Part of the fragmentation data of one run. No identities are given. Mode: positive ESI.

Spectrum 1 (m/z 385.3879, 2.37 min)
86.122:13 110.107:4 116.108:3 120.121:4 127.129:18 128.150:3 155.135:21 169.193:4 171.174:4 215.217:100 216.220:11 226.237:4 254.242:5 268.263:5 272.261:30 273.265:6 339.365:5 385.387:13

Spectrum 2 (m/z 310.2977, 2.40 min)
84.072:11 84.109:18 104.091:83 116.114:15 120.127:31 129.152:14 130.101:10 130.138:13 147.171:15 217.223:17 226.250:7 244.267:100 244.750:38 245.246:14 245.271:12 251.226:15 279.232:17 286.287:10

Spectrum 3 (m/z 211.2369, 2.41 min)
98.098:5 114.137:3 127.138:1 153.131:1 154.140:9 155.145:1 166.193:1 183.229:10 184.233:1 194.201:1 211.237:100

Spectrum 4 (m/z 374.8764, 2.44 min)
84.079:7 84.116:8 102.100:9 104.099:8 116.124:8 120.136:7 129.162:9 147.183:15 167.162:60 185.183:32 215.190:12 217.241:20 226.267:7 233.210:41 244.287:100 244.768:47 245.275:11 245.282:11

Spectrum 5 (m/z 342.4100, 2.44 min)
211.248:10 229.268:100 230.272:13 342.410:22

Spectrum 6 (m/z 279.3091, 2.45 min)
103.099:3 120.136:100 121.140:11 132.164:4 279.310:9

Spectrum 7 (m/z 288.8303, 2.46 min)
83.096:3 93.087:3 95.104:4 110.124:100 111.127:7 116.126:79 117.130:5 138.134:4 161.190:5 178.225:25 179.228:3 206.235:3 223.272:40 224.275:6 251.282:44 252.285:8

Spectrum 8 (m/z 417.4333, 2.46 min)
116.126:21 120.139:25 121.142:2 127.149:74 128.153:4 155.160:100 156.164:7 211.254:3 217.247:3 229.274:7 263.277:11 274.299:19 275.302:4 302.309:59 303.312:7 360.382:2 417.433:14

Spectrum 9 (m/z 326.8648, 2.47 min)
84.078:6 101.114:2 115.137:3 130.109:14 147.144:22 169.213:24 183.235:2 191.238:4 197.222:16 198.225:3 211.246:4 213.262:19 214.267:2 227.212:15 244.247:100 245.251:14 310.364:14 311.368:3

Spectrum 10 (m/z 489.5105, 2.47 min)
98.101:5 116.122:24 136.138:58 137.141:5 183.236:28 211.245:67 212.248:6 213.226:6 233.241:25 261.250:28 263.267:6 279.270:46 280.273:6 374.390:50 375.394:10 376.371:39 377.374:6 489.510:100

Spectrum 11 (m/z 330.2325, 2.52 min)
86.105:19 102.067:19 120.097:43 130.070:18 141.124:20 143.141:44 148.082:25 169.120:16 171.141:30 194.157:27 217.171:59 218.173:16 227.142:16 229.196:11 245.158:100 246.159:14 268.213:43 316.221:13

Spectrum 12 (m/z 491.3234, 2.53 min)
86.096:3 116.074:2 120.084:6 136.081:28 137.084:2 154.081:2 183.159:3 213.138:9 217.147:3 229.170:100 230.173:9 235.160:10 245.146:13 246.148:3 263.158:6 344.206:4

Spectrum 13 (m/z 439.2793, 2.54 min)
86.087:15 98.051:8 120.072:2 126.047:7 183.141:29 184.145:3 211.136:58 212.140:7 229.147:56 230.150:6 308.188:3 326.198:100 327.200:14 439.280:37

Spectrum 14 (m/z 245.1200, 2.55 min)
98.050:3 105.061:1 120.072:34 121.075:4 125.063:1 126.070:2 131.038:2 137.061:2 148.067:2 149.075:1 153.059:4 154.065:34 155.069:2 172.105:5 189.131:1 217.126:9 218.129:1 245.120:100

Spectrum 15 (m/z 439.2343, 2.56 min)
86.078:34 98.041:6 116.050:20 126.034:4 183.123:54 184.126:6 211.115:100 212.117:10 229.123:31 230.126:3 296.194:4 324.185:58 325.189:8 326.164:42 327.168:6 439.234:81

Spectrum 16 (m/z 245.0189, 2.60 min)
98.010:8 120.023:44 121.026:4 130.988:1 137.004:1 152.996:4 154.002:25 155.004:2 172.033:3 217.038:9 245.019:100

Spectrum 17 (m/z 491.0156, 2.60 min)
104.001:34 116.014:24 120.023:67 136.011:9 181.015:9 201.014:24 217.036:23 228.998:39 229.052:38 245.019:59 246.023:10 263.022:53 264.025:7 360.033:33 361.036:7 376.004:81 377.005:15 491.016:100

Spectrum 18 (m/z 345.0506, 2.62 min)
83.012:5 86.047:21 110.011:100 111.013:5 116.008:9 137.993:5 178.043:28 179.046:3 183.056:7 206.025:4 217.042:5 223.044:51 224.045:6 229.040:65 230.042:7 251.025:72 252.029:9 330.030:3

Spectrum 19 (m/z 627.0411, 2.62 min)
120.016:10 127.019:15 155.001:24 183.057:4 217.025:20 218.027:4 229.040:54 230.043:6 245.006:11 286.034:18 360.014:4 383.040:100 384.042:21 399.004:5 527.541:8 528.041:5 530.035:6 627.041:91

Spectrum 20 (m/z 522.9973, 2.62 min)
116.007:27 120.016:51 136.004:45 215.031:28 217.024:23 233.012:26 234.014:6 245.007:25 260.993:65 261.997:7 263.009:33 264.012:8 328.060:6 360.013:33 361.017:6 407.991:56 408.992:11 522.998:100

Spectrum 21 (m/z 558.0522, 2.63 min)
125.987:2 171.061:4 199.043:3 263.008:29 264.011:4 360.014:100 361.016:21 362.018:2

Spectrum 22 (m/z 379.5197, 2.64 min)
83.996:24 101.998:50 118.022:100 120.016:46 143.042:58 171.025:58 183.020:20 199.007:26 217.024:86 226.989:47 229.002:34 245.005:86 246.009:12 268.032:54 316.008:13 326.011:17 344.010:82 345.014:11

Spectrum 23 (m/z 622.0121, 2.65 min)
116.007:16 120.015:14 136.003:36 217.023:45 218.025:6 229.039:5 235.025:14 245.005:47 246.007:8 263.007:22 264.008:3 360.012:100 361.015:20 383.037:5 479.027:5 507.007:10 522.994:6 622.012:7

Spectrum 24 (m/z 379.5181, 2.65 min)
83.995:29 101.998:39 118.022:100 120.016:34 143.042:71 171.024:40 183.018:17 199.005:40 217.023:97 218.026:14 226.987:65 229.002:33 245.004:74 268.031:66 316.006:14 326.008:20 344.009:80 345.014:15

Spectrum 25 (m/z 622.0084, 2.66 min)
116.006:12 120.015:9 136.002:27 217.021:35 218.025:4 229.036:4 235.024:11 245.003:48 246.005:7 263.004:19 360.010:100 361.012:20 383.035:4 479.023:4 507.004:8 508.010:4 522.993:7 622.008:7

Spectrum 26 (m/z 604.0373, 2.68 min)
110.010:39 116.006:19 136.013:44 137.991:24 163.995:23 165.973:100 183.054:44 211.035:40 229.036:33 251.021:17 277.023:31 279.002:51 326.041:76 376.005:17 489.032:49 586.035:13 602.058:52 604.037:80

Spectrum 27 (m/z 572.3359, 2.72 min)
98.052:8 116.064:8 120.074:25 126.048:10 169.127:29 187.103:5 197.123:58 198.125:6 217.128:28 245.123:16 279.166:16 294.176:6 376.218:32 377.221:6 441.244:6 473.269:100 474.273:24 572.336:85

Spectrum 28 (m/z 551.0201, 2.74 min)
116.112:5 133.111:5 136.128:32 155.142:20 183.222:13 213.173:8 215.226:11 217.220:18 229.248:8 230.207:100 231.193:13 235.239:21 245.223:13 263.247:10 326.338:6 337.362:14 365.369:21 399.368:5

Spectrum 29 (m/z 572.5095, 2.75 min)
98.082:7 116.099:20 120.110:13 126.087:5 169.179:32 187.159:12 197.183:56 198.186:7 217.194:17 245.198:11 279.250:11 294.266:6 376.331:28 377.335:5 441.377:7 473.413:100 474.417:24 572.510:82

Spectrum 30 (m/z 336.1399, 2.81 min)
86.072:59 98.034:11 103.027:5 120.050:100 121.053:12 126.025:8 132.070:31 167.080:7 169.097:5 171.111:27 183.090:19 195.069:14 199.100:17 217.084:8 245.077:10 279.112:8 296.134:11 314.119:7

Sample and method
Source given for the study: Homo sapiens
Mass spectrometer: maXis
Medium: tryptic soy broth
Method: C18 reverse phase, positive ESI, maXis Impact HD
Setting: aerobic
Extract: SPE, 100% methanol elution
Strain: Pseudomonas sp. HPB0071
Material: culture supernatant
Data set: HMP cultures full set
